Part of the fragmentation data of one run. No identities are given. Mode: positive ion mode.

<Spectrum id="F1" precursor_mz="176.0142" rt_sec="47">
<mz>158.001 106.991 156.959 176.013 158.149 172.975 91.053 133.930 132.924 159.092 125.001 115.948 138.958 151.120</mz>
<rel>1.00 0.69 0.67 0.60 0.55 0.48 0.45 0.40 0.36 0.34 0.33 0.30 0.25 0.19</rel>
</Spectrum>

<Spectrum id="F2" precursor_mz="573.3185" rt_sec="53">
<mz>345.239 346.244 243.174 524.843 315.063 213.055 347.245 345.048 534.647 544.821 447.865 229.088 422.816 531.100</mz>
<rel>1.00 0.38 0.24 0.10 0.09 0.08 0.08 0.08 0.08 0.08 0.07 0.07 0.07 0.07</rel>
</Spectrum>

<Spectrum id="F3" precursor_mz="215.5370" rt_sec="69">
<mz>105.034 193.056 187.113 161.038 177.003 171.037 179.039 203.068 116.988 118.978 153.006 132.978 115.053 131.930</mz>
<rel>1.00 0.27 0.25 0.21 0.16 0.14 0.12 0.12 0.11 0.11 0.10 0.10 0.09 0.09</rel>
</Spectrum>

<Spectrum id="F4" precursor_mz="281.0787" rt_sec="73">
<mz>281.080 274.086 260.062 257.959 147.028 258.081 229.084 265.234 120.079 243.018 101.055 105.045 140.988 174.953</mz>
<rel>1.00 0.14 0.12 0.08 0.07 0.07 0.07 0.07 0.07 0.07 0.07 0.07 0.06 0.06</rel>
</Spectrum>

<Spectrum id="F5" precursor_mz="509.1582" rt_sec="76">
<mz>281.080 299.093 282.082 251.065 269.084 507.173 260.055 223.004 323.057 207.087 463.381 400.425 377.082 145.045</mz>
<rel>1.00 0.62 0.20 0.18 0.16 0.15 0.12 0.11 0.11 0.10 0.10 0.10 0.09 0.09</rel>
</Spectrum>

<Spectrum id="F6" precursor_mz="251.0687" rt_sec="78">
<mz>251.069 146.025 234.948 237.107 110.028 142.023 193.046 230.083 162.971 237.024 165.968 121.032 204.985 233.077</mz>
<rel>1.00 0.24 0.22 0.18 0.17 0.15 0.15 0.15 0.14 0.13 0.12 0.12 0.12 0.11</rel>
</Spectrum>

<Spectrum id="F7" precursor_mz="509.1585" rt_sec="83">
<mz>281.077 450.135 251.074 265.086 299.089 177.057 269.080 283.027 105.030 214.998 287.046 282.085 166.071 322.117</mz>
<rel>1.00 0.75 0.54 0.36 0.35 0.32 0.24 0.18 0.17 0.16 0.15 0.15 0.14 0.14</rel>
</Spectrum>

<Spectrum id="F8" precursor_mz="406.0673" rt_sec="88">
<mz>177.055 145.029 233.023 178.057 149.061 287.052 169.060 117.034 186.033 345.242 85.054 335.122 361.053 173.134</mz>
<rel>1.00 0.21 0.09 0.07 0.07 0.06 0.05 0.05 0.05 0.04 0.04 0.04 0.04 0.04</rel>
</Spectrum>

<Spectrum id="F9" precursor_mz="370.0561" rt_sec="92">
<mz>177.057 145.028 158.994 149.061 210.083 178.060 224.970 99.081 106.035 241.060 176.002 327.159 329.027 95.084</mz>
<rel>1.00 0.48 0.15 0.12 0.12 0.10 0.08 0.08 0.08 0.08 0.07 0.07 0.07 0.07</rel>
</Spectrum>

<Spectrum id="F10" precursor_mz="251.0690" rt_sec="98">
<mz>251.070 202.030 177.059 192.971 222.044 162.940 243.086 233.100 247.015 95.084 178.996 193.003 204.187 124.019</mz>
<rel>1.00 0.10 0.10 0.09 0.09 0.09 0.09 0.08 0.08 0.08 0.07 0.07 0.07 0.07</rel>
</Spectrum>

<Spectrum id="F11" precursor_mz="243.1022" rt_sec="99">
<mz>243.104 189.055 131.049 177.058 187.040 187.078 202.061 175.048 212.084 147.020 144.999 153.034 162.064 95.048</mz>
<rel>1.00 0.68 0.36 0.33 0.14 0.14 0.11 0.10 0.08 0.07 0.07 0.06 0.06 0.06</rel>
</Spectrum>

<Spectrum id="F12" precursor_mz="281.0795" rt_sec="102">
<mz>281.082 221.081 196.922 145.029 251.095 195.080 143.055 173.016 179.074 105.032 237.125 229.100 98.059 177.052</mz>
<rel>1.00 0.14 0.13 0.13 0.13 0.12 0.12 0.11 0.11 0.10 0.10 0.10 0.09 0.09</rel>
</Spectrum>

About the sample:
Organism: Citrus sinensis
Acquired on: maXis 4G
Preparation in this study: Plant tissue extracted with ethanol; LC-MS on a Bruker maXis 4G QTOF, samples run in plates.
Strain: Parson Brown
Health: Survivor
Material: Budwood
Hlb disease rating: 2
Genotype: rootstock: Sour Orange
Data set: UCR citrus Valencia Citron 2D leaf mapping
